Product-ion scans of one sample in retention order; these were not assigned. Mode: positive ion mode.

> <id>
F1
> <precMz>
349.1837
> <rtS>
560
(349.1827,100)
(347.3208,2)
(333.3439,5)
(333.3148,3)
(333.2095,8)
(333.1659,4)
(320.1382,4)
(302.2314,5)
(283.0122,4)
(208.2172,5)
(205.1985,4)
(171.1533,4)
(129.9968,8)
(128.1067,7)
//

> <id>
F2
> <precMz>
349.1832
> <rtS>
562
(349.1844,100)
(347.3253,5)
(321.3127,4)
(309.2021,4)
(307.2698,4)
(304.2593,4)
(264.2340,4)
(263.1546,6)
(242.0546,3)
(231.0662,6)
(164.1448,5)
(127.1088,4)
(121.1007,6)
(97.1017,4)
//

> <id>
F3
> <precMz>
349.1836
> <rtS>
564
(349.1823,100)
(344.8487,2)
(333.3232,4)
(307.2980,3)
(305.1805,2)
(304.2633,5)
(303.3009,4)
(289.1497,5)
(260.1255,4)
(258.8944,2)
(235.1460,4)
(224.1963,3)
(161.1348,5)
(97.0960,3)
//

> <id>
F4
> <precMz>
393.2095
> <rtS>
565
(393.2104,100)
(391.2880,10)
(391.2030,6)
(373.2012,6)
(365.9091,1)
(333.1777,7)
(226.9543,11)
(211.0995,6)
(158.9643,4)
(149.0175,5)
(105.0703,8)
//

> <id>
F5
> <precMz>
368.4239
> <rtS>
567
(368.4259,100)
(359.7717,2)
(341.9684,1)
(325.1943,9)
(324.3407,1)
(321.2691,7)
(320.2489,7)
(289.1091,4)
(223.1338,4)
(184.8933,7)
//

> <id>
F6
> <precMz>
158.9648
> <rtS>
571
(158.9645,20)
(146.0878,8)
(131.9677,11)
(91.9839,13)
(91.0604,5)
(90.9997,8)
(90.9765,100)
//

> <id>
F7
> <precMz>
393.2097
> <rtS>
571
(393.2107,100)
(391.1997,8)
(390.7826,7)
(322.3083,8)
(258.0148,12)
(226.9528,20)
(225.0437,6)
(213.1609,8)
(210.1929,12)
(188.9259,10)
(184.0664,10)
(158.9607,8)
(151.1292,11)
(134.1025,9)
//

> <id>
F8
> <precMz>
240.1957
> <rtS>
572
(240.1977,100)
(230.8186,1)
(225.1362,11)
(222.8724,7)
(222.1777,10)
(218.0527,5)
(182.1649,2)
(181.1858,6)
(181.1602,9)
(177.0890,7)
(172.1840,7)
(90.9731,17)
//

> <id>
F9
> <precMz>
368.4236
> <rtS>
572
(368.4255,100)
(366.3912,27)
(366.1362,7)
(328.2739,9)
(324.3266,14)
(307.2041,8)
(299.8775,9)
(243.9444,9)
(234.8911,9)
(193.1925,8)
(184.8907,8)
(158.9595,9)
(156.1417,8)
(111.1203,9)
//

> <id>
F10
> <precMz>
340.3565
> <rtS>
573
(340.3536,100)
(338.3517,12)
(318.1414,9)
(303.2992,9)
(282.2839,11)
(255.0153,11)
(229.2339,9)
(206.2355,15)
(203.0638,10)
(167.0880,10)
(142.1456,8)
(109.1029,14)
(100.0759,13)
(97.1019,16)
//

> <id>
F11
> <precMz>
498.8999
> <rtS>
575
(497.2738,8)
(470.8117,8)
(430.9096,8)
(366.9028,7)
(362.9256,13)
(294.9431,14)
(268.2703,8)
(265.9706,12)
(228.8236,12)
(227.9538,14)
(226.9522,100)
(159.2025,7)
(158.9605,20)
(90.9765,17)
//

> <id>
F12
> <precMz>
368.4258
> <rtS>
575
(368.4216,100)
(366.3680,11)
(349.2638,7)
(329.2473,5)
(324.3185,7)
(302.8271,4)
(287.2690,7)
(255.0686,5)
(252.8755,10)
(243.9437,5)
(216.9162,9)
(198.1837,5)
(184.8902,8)
(112.0787,5)
//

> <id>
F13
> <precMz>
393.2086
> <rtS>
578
(393.2099,100)
(391.3300,9)
(391.1908,13)
(348.3355,7)
(326.8799,11)
(300.0360,9)
(293.1332,12)
(255.0565,9)
(226.9460,10)
(207.2227,11)
(167.0371,13)
(158.9620,10)
(149.0250,8)
(93.0655,8)
//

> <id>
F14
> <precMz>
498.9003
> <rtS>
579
(497.3489,15)
(496.8137,14)
(496.3347,15)
(432.8943,11)
(431.9011,14)
(430.9154,18)
(429.1426,11)
(362.9319,22)
(362.9044,12)
(299.9154,12)
(294.9388,25)
(226.9508,100)
(158.9635,38)
(90.9747,14)
//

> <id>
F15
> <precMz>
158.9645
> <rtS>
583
(158.9647,22)
(135.9847,7)
(131.9650,8)
(92.1211,5)
(90.9761,100)
//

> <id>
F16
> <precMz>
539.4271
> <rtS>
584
(539.4310,100)
(537.9047,10)
(537.4052,8)
(537.3674,9)
(510.9698,10)
(490.0530,8)
(472.2554,9)
(406.9460,9)
(368.3875,9)
(266.9616,9)
(265.9666,11)
(200.9532,20)
(158.9667,8)
(129.9915,14)
//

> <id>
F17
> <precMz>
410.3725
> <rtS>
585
(410.3718,100)
(393.2954,28)
(377.3350,55)
(376.3502,47)
(376.3235,84)
(367.3701,29)
(349.3270,43)
(334.3199,28)
(333.3080,29)
(321.3166,41)
(266.2498,27)
(148.1197,27)
(137.0939,31)
(135.1157,27)
//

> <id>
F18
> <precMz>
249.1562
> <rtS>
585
(249.1550,100)
(122.6584,3)
//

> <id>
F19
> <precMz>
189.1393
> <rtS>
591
(189.1388,100)
(174.9870,11)
(170.1218,14)
(159.0875,11)
(158.0925,12)
(149.1167,16)
(80.9537,13)
//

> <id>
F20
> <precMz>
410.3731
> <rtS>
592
(410.3759,100)
(408.3370,20)
(378.3232,14)
(377.3191,18)
(376.3231,32)
(367.3748,12)
(359.3189,20)
(350.3379,13)
(348.3265,14)
(338.3448,23)
(249.3045,14)
(241.2506,14)
(226.9434,13)
(216.9216,12)
//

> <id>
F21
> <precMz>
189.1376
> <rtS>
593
(189.1400,100)
(175.1312,15)
(174.1192,17)
(149.1183,22)
(148.9346,19)
(146.9809,11)
(108.9050,17)
//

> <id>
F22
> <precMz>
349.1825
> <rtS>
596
(349.1853,100)
(347.2586,14)
(346.2987,6)
(341.6589,1)
(331.2876,9)
(321.3152,8)
(308.8837,7)
(278.2552,8)
(193.0788,8)
(136.1032,10)
(127.0370,10)
(123.0777,7)
//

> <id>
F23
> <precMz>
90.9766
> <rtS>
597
(90.9779,100)
(88.9983,22)
(88.0190,19)
(88.0003,24)
(79.0171,81)
//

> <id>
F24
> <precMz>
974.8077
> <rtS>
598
(972.5953,28)
(938.6357,26)
(919.0020,28)
(908.7476,22)
(862.6667,28)
(655.3923,22)
(474.8419,24)
(450.2325,32)
(430.9142,30)
(418.8770,25)
(350.8853,31)
(288.9247,55)
(226.9545,100)
(212.9080,27)
//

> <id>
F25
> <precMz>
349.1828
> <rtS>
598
(349.1865,100)
(347.2072,8)
(312.7472,9)
(308.8911,11)
(306.9564,7)
(300.9128,15)
(291.2790,10)
(283.9951,10)
(282.9229,8)
(232.9217,7)
(226.0419,8)
(221.2352,8)
(158.9243,11)
(90.9797,9)
//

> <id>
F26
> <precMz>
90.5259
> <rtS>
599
(89.0225,8)
(89.0073,8)
(88.0226,100)
(88.0029,13)
(87.0005,8)
(83.9972,8)
(82.0225,5)
(79.0178,81)
//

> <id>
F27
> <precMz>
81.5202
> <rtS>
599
(80.0162,12)
(79.0931,5)
(79.0175,100)
//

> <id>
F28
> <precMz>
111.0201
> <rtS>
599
(109.0172,28)
(106.0167,33)
(102.0364,17)
(100.0339,17)
(100.0127,100)
(99.0332,18)
(99.0142,48)
(97.0285,32)
(97.0071,17)
(96.0319,20)
(91.0308,21)
(91.0081,18)
(88.0225,86)
(88.0026,46)
//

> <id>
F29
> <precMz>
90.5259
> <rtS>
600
(89.0018,4)
(88.0235,100)
(87.0004,5)
(82.0405,5)
(80.0161,7)
(79.0179,64)
(78.8843,4)
//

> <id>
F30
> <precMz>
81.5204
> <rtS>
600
(79.0172,100)
//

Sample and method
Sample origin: Homo sapiens
Acquired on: maXis
Study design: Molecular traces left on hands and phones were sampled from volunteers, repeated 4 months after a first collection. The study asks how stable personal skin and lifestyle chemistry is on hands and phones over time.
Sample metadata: material: hand skin swab; time: 4 months after first collection (Time2); method: maXis Impact, ESI positive; extract: ethanol-water (1:1)
Data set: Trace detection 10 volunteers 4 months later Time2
